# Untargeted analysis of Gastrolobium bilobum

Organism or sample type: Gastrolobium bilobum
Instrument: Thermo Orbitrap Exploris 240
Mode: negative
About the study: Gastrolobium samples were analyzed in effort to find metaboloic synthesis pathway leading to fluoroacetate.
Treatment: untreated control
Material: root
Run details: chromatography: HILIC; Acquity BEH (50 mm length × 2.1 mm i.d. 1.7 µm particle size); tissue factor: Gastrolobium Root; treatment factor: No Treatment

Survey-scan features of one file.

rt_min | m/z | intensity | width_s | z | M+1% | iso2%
0.23 | 287.0021 | 8.3e5 | 1 | - | - | -
0.24 | 205.0505 | 4.3e7 | 1 | 1 | 13 | 1
0.24 | 242.1762 | 4.0e6 | 1 | 1 | 13 | -
0.24 | 161.0608 | 2.5e6 | 1 | 1 | 10 | -
0.24 | 219.0146 | 1.8e6 | 1 | 1 | 6 | -
0.24 | 112.9879 | 1.6e6 | 1 | - | - | -
0.24 | 167.0350 | 1.5e6 | 1 | 1 | 9 | -
0.24 | 379.0672 | 6.3e5 | 1 | 1 | 20 | -
0.24 | 91.0036 | 4.3e7 | 3 | - | - | -
0.24 | 215.1289 | 1.2e6 | 1 | 1 | 11 | -
0.24 | 339.1999 | 1.4e6 | 1 | 1 | 22 | -
0.24 | 182.9935 | 8.9e5 | 1 | 1 | 9 | -
0.24 | 126.9050 | 8.5e5 | 0 | - | - | -
0.25 | 141.0193 | 2.8e6 | 1 | 1 | 7 | -
0.25 | 228.1605 | 1.0e6 | 1 | 1 | 11 | -
0.25 | 412.1560 | 7.3e5 | 1 | 1 | 31 | -
0.25 | 256.0408 | 6.8e5 | 1 | 1 | 13 | -
0.25 | 171.0663 | 6.4e5 | 1 | - | - | -
0.25 | 173.1183 | 2.3e7 | 1 | 1 | 10 | -
0.25 | 325.1844 | 2.9e6 | 1 | 1 | 17 | 5
0.25 | 197.8079 | 8.3e5 | 1 | - | - | -
0.25 | 347.2439 | 7.3e5 | 1 | 1 | 20 | -
0.25 | 195.8109 | 6.8e5 | 1 | - | - | -
0.25 | 343.2126 | 4.8e6 | 1 | 1 | 20 | 3
0.25 | 311.1687 | 2.8e6 | 1 | 1 | 19 | 5
0.25 | 201.1132 | 1.2e6 | 1 | 1 | 11 | -
0.25 | 187.8610 | 1.1e6 | 1 | - | - | -
0.25 | 297.1530 | 1.0e6 | 1 | 1 | 17 | 7
0.25 | 238.0721 | 6.9e5 | 1 | 1 | 16 | -
0.26 | 112.9856 | 4.7e6 | 2 | - | - | -
0.26 | 269.1395 | 1.4e6 | 1 | 1 | 19 | -
0.26 | 153.0227 | 1.3e6 | 1 | - | - | -
0.26 | 225.1496 | 8.4e5 | 1 | - | - | -
0.26 | 187.0975 | 6.0e7 | 1 | 1 | 10 | 1
0.26 | 157.0506 | 3.1e6 | 1 | 1 | 8 | -
0.26 | 301.0905 | 1.5e6 | 1 | 1 | 14 | -
0.26 | 250.0932 | 9.2e5 | 1 | - | - | -
0.26 | 375.2025 | 8.9e5 | 1 | - | - | -
0.26 | 221.0455 | 1.3e8 | 1 | 1 | 12 | 1
0.26 | 443.0983 | 5.2e7 | 1 | 1 | 25 | -
0.26 | 173.0819 | 6.8e6 | 1 | 1 | 9 | -
0.26 | 177.0557 | 6.2e6 | 1 | - | - | -
0.26 | 249.1530 | 1.4e6 | 1 | 1 | 11 | -
0.26 | 421.1870 | 1.1e6 | 1 | 1 | 21 | -
0.27 | 255.1287 | 4.8e6 | 1 | 1 | 9 | -
0.27 | 92.0070 | 1.1e6 | 3 | - | - | -
0.27 | 175.0611 | 6.1e5 | 1 | 1 | 15 | -
0.27 | 193.0904 | 1.0e7 | 1 | 1 | 8 | 5
0.27 | 415.1434 | 1.7e6 | 0 | - | - | -
0.27 | 132.8679 | 1.5e6 | 1 | - | - | -
0.27 | 263.1362 | 1.3e6 | 0 | - | - | -
0.27 | 134.8652 | 1.2e6 | 1 | - | - | -
0.27 | 338.1571 | 8.1e5 | 1 | - | - | -
0.27 | 421.2416 | 5.9e5 | 1 | 1 | 19 | -
0.27 | 61.9884 | 3.6e6 | 1 | - | - | -
0.27 | 112.9856 | 3.4e6 | 1 | - | - | -
0.27 | 280.1263 | 7.1e5 | 1 | - | - | -
0.27 | 153.0193 | 5.8e5 | 1 | 1 | 13 | -
0.28 | 214.8800 | 5.9e6 | 1 | 1 | 3 | 34
0.28 | 241.8990 | 3.0e6 | 1 | - | - | -
0.28 | 191.8551 | 5.9e5 | 2 | - | - | -
0.28 | 187.8610 | 5.5e6 | 2 | 1 | 3 | 65
0.28 | 162.8391 | 9.6e5 | 2 | 1 | 3 | 34
0.29 | 160.8420 | 8.7e5 | 2 | - | - | -
0.29 | 61.9884 | 3.8e6 | 1 | - | - | -
0.29 | 115.0037 | 2.0e6 | 1 | 1 | 4 | -
0.29 | 280.0310 | 5.7e5 | 1 | 1 | 9 | -
0.29 | 112.9856 | 2.9e6 | 1 | - | - | -
0.29 | 92.0070 | 9.5e5 | 1 | - | - | -
0.31 | 231.9317 | 4.9e6 | 7 | - | - | -
0.31 | 91.0036 | 4.0e7 | 1 | - | - | -
0.32 | 112.9856 | 2.8e6 | 1 | - | - | -
0.32 | 159.0663 | 1.3e6 | 3 | 1 | 9 | -
0.32 | 144.9235 | 1.5e6 | 4 | - | - | -
0.32 | 100.9336 | 1.4e6 | 2 | - | - | -
0.33 | 92.0070 | 9.6e5 | 2 | - | - | -
0.34 | 91.0036 | 4.0e7 | 1 | - | - | -
0.34 | 100.9336 | 1.1e6 | 2 | - | - | -
0.34 | 112.9856 | 3.1e6 | 2 | - | - | -
0.35 | 182.9886 | 7.8e5 | 10 | - | - | -
0.35 | 61.9884 | 2.6e6 | 1 | - | - | -
0.36 | 145.0506 | 1.6e6 | 2 | 1 | 7 | -
0.36 | 112.9856 | 3.0e6 | 1 | - | - | -
0.36 | 61.9884 | 2.7e6 | 1 | - | - | -
0.36 | 91.0036 | 4.0e7 | 2 | 1 | 2 | -
0.38 | 92.0069 | 9.4e5 | 1 | - | - | -
0.38 | 61.9884 | 3.1e6 | 1 | - | - | -
0.38 | 189.8581 | 1.2e6 | 3 | - | - | -
0.39 | 187.8610 | 1.9e6 | 3 | - | - | -
0.39 | 92.0070 | 9.3e5 | 1 | - | - | -
0.39 | 61.9884 | 4.8e6 | 1 | - | - | -
0.40 | 115.0037 | 9.2e5 | 3 | - | - | -
0.40 | 214.8800 | 5.2e6 | 6 | - | - | -
0.40 | 216.8770 | 1.5e6 | 6 | - | - | -
0.40 | 61.9883 | 1.6e7 | 1 | - | - | -
0.40 | 443.0985 | 6.7e5 | 1 | 1 | 22 | -
0.41 | 61.9884 | 2.1e7 | 1 | - | - | -
0.41 | 221.0455 | 1.6e7 | 2 | 1 | 13 | 1
0.41 | 306.0232 | 1.1e6 | 2 | 1 | 13 | -
0.41 | 177.0557 | 6.4e5 | 2 | 1 | 12 | -
0.41 | 249.8488 | 7.6e5 | 1 | - | - | -
0.41 | 124.9840 | 1.9e6 | 1 | - | - | -
0.41 | 213.9166 | 1.1e6 | 6 | - | - | -
0.42 | 239.9037 | 3.1e6 | 7 | - | - | -
0.42 | 276.8679 | 6.3e5 | 4 | - | - | -
0.42 | 241.8989 | 5.0e7 | 7 | 1 | 2 | 42
0.42 | 91.0036 | 4.3e7 | 3 | - | - | -
0.42 | 240.9021 | 8.3e6 | 7 | - | - | -
0.42 | 195.9060 | 2.4e6 | 7 | - | - | -
0.42 | 245.8948 | 8.0e6 | 7 | - | - | -
0.42 | 248.8936 | 1.9e6 | 7 | - | - | -
0.42 | 315.9304 | 1.0e6 | 6 | - | - | -
0.42 | 165.0193 | 9.8e5 | 2 | 1 | 11 | -
0.42 | 244.8969 | 9.3e5 | 7 | - | - | -
0.42 | 100.9336 | 8.3e5 | 5 | - | - | -
0.42 | 61.9884 | 4.9e7 | 2 | - | - | -
0.43 | 124.9840 | 1.9e6 | 3 | - | - | -
0.43 | 247.8923 | 1.2e6 | 7 | - | - | -
0.43 | 250.8917 | 8.4e5 | 7 | - | - | -
0.43 | 162.9399 | 9.7e5 | 7 | - | - | -
0.43 | 336.8791 | 2.3e6 | 6 | - | - | -
0.45 | 61.9884 | 3.8e7 | 1 | - | - | -
0.45 | 146.9660 | 4.9e6 | 7 | - | - | -
0.46 | 309.8601 | 7.6e5 | 7 | - | - | -
0.46 | 231.9431 | 5.9e5 | 7 | - | - | -
0.47 | 112.9856 | 1.4e6 | 1 | - | - | -
0.48 | 61.9883 | 3.8e7 | 2 | - | - | -
0.48 | 112.9856 | 1.4e6 | 1 | - | - | -
0.48 | 91.0036 | 4.2e7 | 2 | - | - | -
0.48 | 61.9883 | 3.9e7 | 1 | 1 | 0 | -
0.48 | 193.0904 | 7.5e5 | 2 | - | - | -
0.49 | 161.9136 | 2.5e6 | 7 | - | - | -
0.49 | 61.9884 | 4.0e7 | 1 | 1 | 0 | -
0.49 | 248.9218 | 1.4e6 | 7 | - | - | -
0.49 | 183.0371 | 7.1e5 | 7 | - | - | -
0.49 | 265.9120 | 1.0e6 | 6 | - | - | -
0.50 | 124.9840 | 1.9e6 | 2 | - | - | -
0.50 | 91.0036 | 4.2e7 | 1 | 1 | 2 | -
0.51 | 100.9336 | 9.5e5 | 3 | - | - | -
0.51 | 91.0036 | 4.2e7 | 2 | - | - | -
0.51 | 61.9884 | 3.6e7 | 1 | - | - | -
0.52 | 221.8746 | 5.8e5 | 8 | - | - | -
0.52 | 112.9856 | 2.1e6 | 3 | - | - | -
0.53 | 255.8222 | 5.8e5 | 1 | - | - | -
0.53 | 91.0036 | 3.9e7 | 1 | - | - | -
0.54 | 187.8610 | 1.3e6 | 24 | 1 | 5 | 67
0.54 | 100.9336 | 9.6e5 | 1 | - | - | -
0.55 | 91.0036 | 3.8e7 | 1 | - | - | -
0.55 | 112.9856 | 2.6e6 | 2 | - | - | -
0.56 | 92.0070 | 9.3e5 | 3 | - | - | -
0.57 | 61.9884 | 3.7e6 | 1 | - | - | -
0.58 | 61.9884 | 3.6e6 | 1 | - | - | -
0.58 | 112.9856 | 3.0e6 | 1 | - | - | -
0.59 | 61.9884 | 3.6e6 | 1 | - | - | -
0.59 | 112.9856 | 3.3e6 | 2 | - | - | -
0.60 | 61.9884 | 3.8e6 | 2 | - | - | -
0.61 | 91.0036 | 3.8e7 | 2 | - | - | -
0.61 | 112.9856 | 3.0e6 | 1 | - | - | -
0.63 | 100.9336 | 9.3e5 | 1 | - | - | -
0.64 | 112.9856 | 3.0e6 | 1 | - | - | -
0.65 | 91.0036 | 3.8e7 | 3 | - | - | -
0.65 | 100.9336 | 9.1e5 | 1 | - | - | -
0.66 | 112.9856 | 3.0e6 | 1 | - | - | -
0.66 | 61.9884 | 2.8e6 | 1 | - | - | -
0.67 | 61.9884 | 3.0e6 | 1 | - | - | -
0.68 | 92.0070 | 9.0e5 | 3 | - | - | -
0.69 | 92.0070 | 9.0e5 | 3 | - | - | -
0.69 | 100.9336 | 9.3e5 | 4 | - | - | -
0.70 | 91.0036 | 3.6e7 | 1 | - | - | -
0.70 | 91.0036 | 3.6e7 | 1 | - | - | -
0.73 | 61.9884 | 2.7e6 | 1 | - | - | -
0.73 | 91.0037 | 3.6e7 | 1 | - | - | -
0.74 | 112.9856 | 3.1e6 | 1 | - | - | -
0.75 | 91.0036 | 3.8e7 | 2 | 1 | 2 | -
0.76 | 112.9856 | 3.1e6 | 5 | - | - | -
0.76 | 61.9884 | 3.0e6 | 2 | - | - | -
0.77 | 91.0036 | 3.7e7 | 1 | 1 | 2 | -
0.78 | 91.0036 | 3.7e7 | 1 | - | - | -
0.78 | 197.0428 | 6.3e5 | 5 | 1 | 7 | -
0.78 | 248.0401 | 5.8e5 | 5 | - | - | -
0.79 | 61.9884 | 2.7e6 | 1 | - | - | -
0.79 | 91.0036 | 3.7e7 | 1 | - | - | -
0.80 | 61.9884 | 2.8e6 | 2 | - | - | -
0.82 | 100.9336 | 9.3e5 | 2 | - | - | -
0.83 | 91.0036 | 3.7e7 | 2 | 1 | 2 | 1
0.84 | 100.9336 | 8.9e5 | 7 | - | - | -
0.86 | 112.9856 | 3.0e6 | 3 | - | - | -
0.86 | 92.0070 | 8.8e5 | 3 | - | - | -
0.88 | 91.0036 | 3.7e7 | 2 | - | - | -
0.89 | 112.9856 | 3.0e6 | 1 | - | - | -
0.89 | 61.9884 | 2.6e6 | 2 | - | - | -
0.90 | 91.0036 | 3.6e7 | 1 | - | - | -
0.90 | 189.0405 | 1.3e6 | 3 | 1 | 10 | -
0.90 | 223.0612 | 1.3e6 | 15 | 1 | 14 | -
0.91 | 231.9317 | 4.9e6 | 28 | - | - | -
0.91 | 112.9856 | 2.9e6 | 1 | - | - | -
0.93 | 91.0036 | 3.7e7 | 2 | 1 | 3 | -
0.93 | 61.9884 | 2.5e6 | 2 | - | - | -
0.96 | 61.9884 | 1.7e6 | 1 | - | - | -
0.96 | 100.9336 | 8.4e5 | 5 | - | - | -
0.97 | 61.9884 | 1.7e6 | 1 | - | - | -
0.98 | 91.0036 | 4.0e7 | 4 | - | - | -
0.99 | 218.1034 | 9.4e5 | 3 | - | - | -
1.00 | 61.9885 | 1.4e6 | 1 | - | - | -
1.01 | 92.0069 | 8.4e5 | 1 | - | - | -
1.01 | 111.0087 | 6.4e5 | 2 | - | - | -
1.03 | 99.0087 | 2.2e6 | 1 | - | - | -
1.04 | 270.9459 | 2.3e6 | 5 | - | - | -
1.04 | 272.9438 | 2.2e6 | 5 | - | - | -
1.05 | 91.0036 | 4.0e7 | 1 | - | - | -
1.05 | 254.0154 | 2.2e7 | 7 | 1 | 7 | 2
1.05 | 226.9964 | 1.3e7 | 7 | 1 | 7 | 45
1.06 | 355.0095 | 1.9e6 | 8 | - | - | -
1.06 | 305.0126 | 8.9e6 | 8 | 1 | 9 | -
1.06 | 236.0048 | 2.4e6 | 8 | 1 | 8 | -
1.07 | 91.0036 | 4.0e7 | 2 | 1 | 3 | -
1.07 | 365.0362 | 3.4e6 | 4 | 1 | 13 | -
1.07 | 383.0469 | 2.1e6 | 4 | 1 | 15 | 5
1.07 | 208.9858 | 9.8e5 | 2 | 1 | 11 | 34
1.07 | 347.0256 | 3.2e6 | 3 | 1 | 14 | 4
1.08 | 129.0193 | 1.7e6 | 7 | 1 | 7 | -
1.08 | 287.0021 | 1.4e6 | 3 | 1 | 10 | 3
1.08 | 111.0088 | 1.2e6 | 5 | 1 | 8 | -
1.08 | 191.0197 | 1.0e6 | 7 | 1 | 8 | -
1.08 | 173.0091 | 7.6e6 | 4 | 1 | 8 | 2
1.08 | 237.0252 | 3.7e6 | 6 | 1 | 8 | 2
1.08 | 99.0087 | 3.4e6 | 3 | 1 | 5 | -
1.09 | 219.0146 | 2.7e6 | 3 | 1 | 8 | 2
1.09 | 142.9986 | 1.7e6 | 2 | 1 | 5 | -
1.09 | 312.0950 | 2.3e6 | 3 | - | - | -
1.09 | 92.0069 | 9.6e5 | 1 | - | - | -
1.09 | 194.1034 | 5.1e6 | 3 | 1 | 7 | -
1.11 | 92.0070 | 9.1e5 | 2 | - | - | -
1.12 | 99.0087 | 1.4e6 | 1 | - | - | -
1.12 | 91.0036 | 4.0e7 | 1 | - | - | -
1.12 | 112.9856 | 3.6e6 | 3 | - | - | -
1.13 | 254.0154 | 7.7e6 | 4 | 1 | 7 | 3
1.14 | 91.0036 | 4.0e7 | 1 | 1 | 2 | -
1.14 | 61.9884 | 2.5e6 | 3 | - | - | -
1.15 | 92.0069 | 1.1e6 | 1 | - | - | -
1.16 | 243.0623 | 2.5e6 | 5 | 1 | 11 | -
1.16 | 289.0678 | 3.3e6 | 5 | 1 | 13 | 3
1.16 | 92.0070 | 9.6e5 | 3 | - | - | -
1.16 | 281.0359 | 6.5e5 | 4 | - | - | -
1.17 | 306.0579 | 1.5e7 | 4 | - | - | -
1.17 | 357.0552 | 3.1e6 | 4 | 1 | 13 | 3
1.17 | 407.0520 | 6.5e5 | 4 | 1 | 15 | -
1.17 | 112.9856 | 3.2e6 | 3 | - | - | -
1.17 | 279.0389 | 1.9e6 | 4 | 1 | 11 | 3
1.17 | 307.0618 | 1.5e6 | 4 | 1 | 21 | -
1.17 | 91.0036 | 4.1e7 | 2 | - | - | -
1.20 | 61.9884 | 3.6e6 | 3 | - | - | -
1.20 | 91.0036 | 3.9e7 | 1 | - | - | -
1.21 | 241.8990 | 1.8e6 | 4 | - | - | -
1.21 | 146.9660 | 9.9e5 | 9 | - | - | -
1.22 | 214.8800 | 4.5e6 | 5 | 1 | 3 | 31
1.22 | 61.9884 | 3.7e6 | 1 | - | - | -
1.22 | 187.8610 | 4.7e6 | 9 | - | - | -
1.22 | 243.8992 | 6.4e5 | 4 | - | - | -
1.23 | 189.8581 | 3.1e6 | 7 | - | - | -
1.23 | 91.0036 | 4.2e7 | 2 | - | - | -
1.23 | 61.9884 | 4.0e6 | 1 | - | - | -
1.23 | 112.9856 | 3.3e6 | 2 | - | - | -
1.23 | 132.8679 | 8.6e5 | 7 | - | - | -
1.24 | 190.9284 | 2.0e6 | 33 | - | - | -
1.25 | 61.9884 | 3.8e6 | 1 | - | - | -
1.26 | 112.9856 | 3.3e6 | 1 | - | - | -
1.26 | 61.9884 | 3.6e6 | 1 | - | - | -
1.26 | 89.0244 | 7.7e5 | 3 | - | - | -
1.27 | 91.0036 | 4.3e7 | 1 | - | - | -
1.27 | 112.9856 | 3.3e6 | 1 | - | - | -
1.27 | 132.8679 | 1.1e6 | 2 | - | - | -
1.27 | 146.9386 | 7.6e5 | 32 | - | - | -
1.28 | 89.0244 | 7.5e5 | 3 | - | - | -
1.28 | 292.0675 | 3.1e6 | 2 | 1 | 12 | 3
1.28 | 282.0386 | 2.0e6 | 2 | 1 | 11 | 31
1.29 | 117.0193 | 2.6e6 | 1 | - | - | -
1.29 | 360.0549 | 2.2e6 | 2 | 1 | 13 | -
1.29 | 103.0037 | 9.8e5 | 1 | - | - | -
1.29 | 309.0576 | 1.3e7 | 3 | 1 | 9 | 2
1.29 | 91.0036 | 4.6e7 | 1 | - | - | -
1.29 | 132.8679 | 1.2e6 | 3 | - | - | -
1.30 | 364.0887 | 1.9e6 | 2 | 1 | 13 | 4
1.30 | 89.0244 | 6.4e5 | 4 | - | - | -
1.30 | 103.0037 | 2.5e6 | 1 | - | - | -
1.30 | 350.0730 | 1.3e6 | 2 | 1 | 16 | 4
1.31 | 117.0193 | 6.5e6 | 2 | 1 | 5 | -
1.32 | 92.0070 | 1.0e6 | 3 | - | - | -
1.32 | 245.1296 | 1.0e6 | 1 | 1 | 18 | -
1.32 | 186.0560 | 9.0e5 | 1 | 1 | 13 | -
1.32 | 59.0138 | 5.9e5 | 3 | - | - | -
1.32 | 112.9856 | 3.3e6 | 1 | - | - | -
1.32 | 291.1351 | 9.4e5 | 1 | 1 | 17 | -
1.32 | 103.0037 | 4.4e6 | 1 | 1 | 4 | 1
1.33 | 91.0036 | 4.4e7 | 1 | - | - | -
1.33 | 91.0036 | 4.2e7 | 1 | 1 | 2 | -
1.34 | 61.9884 | 2.9e6 | 1 | - | - | -
1.34 | 92.0069 | 9.8e5 | 1 | - | - | -
1.35 | 117.0193 | 1.6e6 | 1 | - | - | -
1.35 | 191.8551 | 5.7e5 | 10 | - | - | -
1.36 | 87.0087 | 6.2e5 | 1 | - | - | -
1.36 | 112.9856 | 3.6e6 | 3 | - | - | -
1.36 | 92.0069 | 1.1e6 | 2 | - | - | -
1.36 | 479.1195 | 7.7e5 | 1 | 1 | 24 | 7
1.37 | 87.0087 | 1.2e6 | 1 | 1 | 4 | -
1.38 | 132.8679 | 1.6e6 | 3 | - | - | -
1.38 | 61.9884 | 3.6e6 | 1 | - | - | -
1.39 | 91.0036 | 4.6e7 | 2 | - | - | -
1.39 | 61.9884 | 3.8e6 | 1 | - | - | -
1.40 | 112.9856 | 3.7e6 | 2 | - | - | -
1.40 | 132.8679 | 1.8e6 | 2 | - | - | -
1.42 | 92.0069 | 1.1e6 | 2 | - | - | -
1.42 | 61.9884 | 4.4e6 | 3 | - | - | -
1.42 | 523.2396 | 6.3e5 | 3 | 1 | 37 | 7
1.43 | 132.8679 | 1.9e6 | 2 | - | - | -
1.44 | 61.9884 | 4.0e6 | 1 | - | - | -
1.46 | 112.9856 | 4.9e6 | 4 | - | - | -
1.46 | 61.9884 | 4.3e6 | 2 | - | - | -
1.46 | 311.0562 | 3.2e6 | 1 | 1 | 19 | 3
1.47 | 92.0070 | 1.1e6 | 2 | - | - | -
1.47 | 339.8383 | 6.2e5 | 12 | - | - | -
1.47 | 91.0036 | 4.8e7 | 2 | - | - | -
1.49 | 112.9856 | 5.3e6 | 1 | - | - | -
1.50 | 267.0663 | 3.4e6 | 1 | 1 | 19 | 2
1.50 | 471.1298 | 6.8e5 | 1 | 1 | 22 | -
1.50 | 61.9884 | 4.4e6 | 2 | - | - | -
1.50 | 281.0456 | 5.6e5 | 1 | 1 | 18 | -
1.52 | 92.0070 | 1.1e6 | 3 | - | - | -
1.53 | 91.0036 | 4.7e7 | 1 | - | - | -
1.56 | 91.0036 | 4.7e7 | 1 | - | - | -
1.56 | 61.9884 | 4.2e6 | 2 | - | - | -
1.56 | 91.0036 | 4.6e7 | 1 | - | - | -
1.57 | 61.9884 | 4.1e6 | 2 | - | - | -
1.58 | 91.0036 | 4.9e7 | 1 | - | - | -
1.58 | 160.8421 | 6.2e6 | 7 | - | - | -
1.60 | 112.9856 | 5.0e6 | 3 | - | - | -
1.60 | 61.9884 | 3.9e6 | 1 | - | - | -
1.60 | 134.8653 | 2.9e6 | 11 | - | - | -
1.60 | 91.0036 | 5.0e7 | 1 | 1 | 2 | -
1.60 | 162.8391 | 6.8e6 | 7 | - | - | -
1.60 | 164.8361 | 2.4e6 | 7 | - | - | -
1.60 | 136.8630 | 1.2e6 | 10 | - | - | -
1.61 | 91.0036 | 4.8e7 | 1 | - | - | -
1.61 | 112.9856 | 5.1e6 | 1 | - | - | -
1.61 | 255.8222 | 8.1e5 | 3 | - | - | -
1.61 | 257.8192 | 8.5e5 | 3 | - | - | -
1.61 | 283.0612 | 6.1e5 | 1 | - | - | -
1.61 | 132.8679 | 3.4e6 | 4 | - | - | -
1.61 | 187.0379 | 6.4e5 | 2 | - | - | -
1.62 | 91.0036 | 4.9e7 | 1 | - | - | -
1.63 | 112.9856 | 6.0e6 | 1 | 1 | 2 | -
1.63 | 288.1354 | 1.3e6 | 1 | 1 | 17 | -
1.63 | 249.1245 | 4.6e6 | 1 | 1 | 14 | 1
1.63 | 231.9316 | 4.3e7 | 1 | - | - | -
1.63 | 187.9418 | 4.8e6 | 1 | - | - | -
1.63 | 232.9315 | 4.8e6 | 1 | 1 | 18 | 2
1.63 | 61.9884 | 3.4e6 | 1 | - | - | -
1.63 | 233.9299 | 1.1e6 | 1 | 1 | 10 | -
1.63 | 362.9698 | 6.1e5 | 16 | 1 | 10 | -
1.64 | 229.9372 | 2.4e6 | 1 | - | - | -
1.64 | 431.2875 | 7.1e5 | 1 | 1 | 22 | -
1.64 | 223.0611 | 6.0e5 | 1 | 1 | 10 | -
1.64 | 215.1401 | 2.4e7 | 1 | 1 | 12 | 1
1.64 | 341.0128 | 6.7e5 | 1 | - | - | -
1.64 | 283.1276 | 6.4e5 | 1 | 1 | 12 | -
1.65 | 91.0037 | 5.2e7 | 3 | - | - | -
1.65 | 265.8510 | 6.6e5 | 1 | - | - | -
1.65 | 215.8685 | 1.1e6 | 1 | - | - | -
1.65 | 273.0988 | 8.2e5 | 1 | - | - | -
1.65 | 181.8375 | 1.7e6 | 1 | - | - | -
1.65 | 179.8405 | 1.5e6 | 1 | - | - | -
1.65 | 161.8499 | 7.9e5 | 1 | - | - | -
1.65 | 217.8657 | 6.7e5 | 1 | - | - | -
1.65 | 183.8347 | 6.3e5 | 1 | - | - | -
1.65 | 205.8397 | 1.3e7 | 1 | - | - | -
1.65 | 207.8368 | 1.2e7 | 1 | - | - | -
1.65 | 209.8339 | 3.4e6 | 1 | - | - | -
1.65 | 251.1169 | 2.2e6 | 2 | 1 | 12 | -
1.65 | 163.8469 | 7.1e5 | 1 | - | - | -
1.65 | 203.8445 | 6.8e5 | 1 | - | - | -
1.65 | 92.9279 | 6.6e5 | 1 | - | - | -
1.65 | 164.8361 | 6.6e6 | 2 | 1 | 4 | 12
1.65 | 158.8467 | 1.4e6 | 2 | - | - | -
1.65 | 202.8024 | 8.4e5 | 2 | - | - | -
1.65 | 221.9030 | 7.5e5 | 2 | - | - | -
1.66 | 160.8421 | 2.0e7 | 2 | 1 | 3 | 104
1.66 | 203.0821 | 1.5e6 | 3 | - | - | -
1.66 | 174.8396 | 4.7e6 | 1 | - | - | -
1.66 | 172.8424 | 4.2e6 | 1 | - | - | -
1.66 | 203.7991 | 2.6e6 | 2 | - | - | -
1.66 | 155.8657 | 1.9e6 | 1 | - | - | -
1.66 | 219.8455 | 1.6e6 | 1 | - | - | -
1.66 | 176.8366 | 1.4e6 | 1 | - | - | -
1.66 | 260.8159 | 1.1e6 | 1 | - | - | -
1.66 | 199.7928 | 9.2e5 | 2 | - | - | -
1.66 | 82.9719 | 7.9e5 | 2 | - | - | -
1.66 | 232.8538 | 7.9e5 | 1 | - | - | -
1.66 | 227.0572 | 6.3e5 | 2 | - | - | -
1.66 | 285.8142 | 5.7e5 | 1 | - | - | -
1.66 | 197.8080 | 3.1e8 | 2 | 1 | 2 | 48
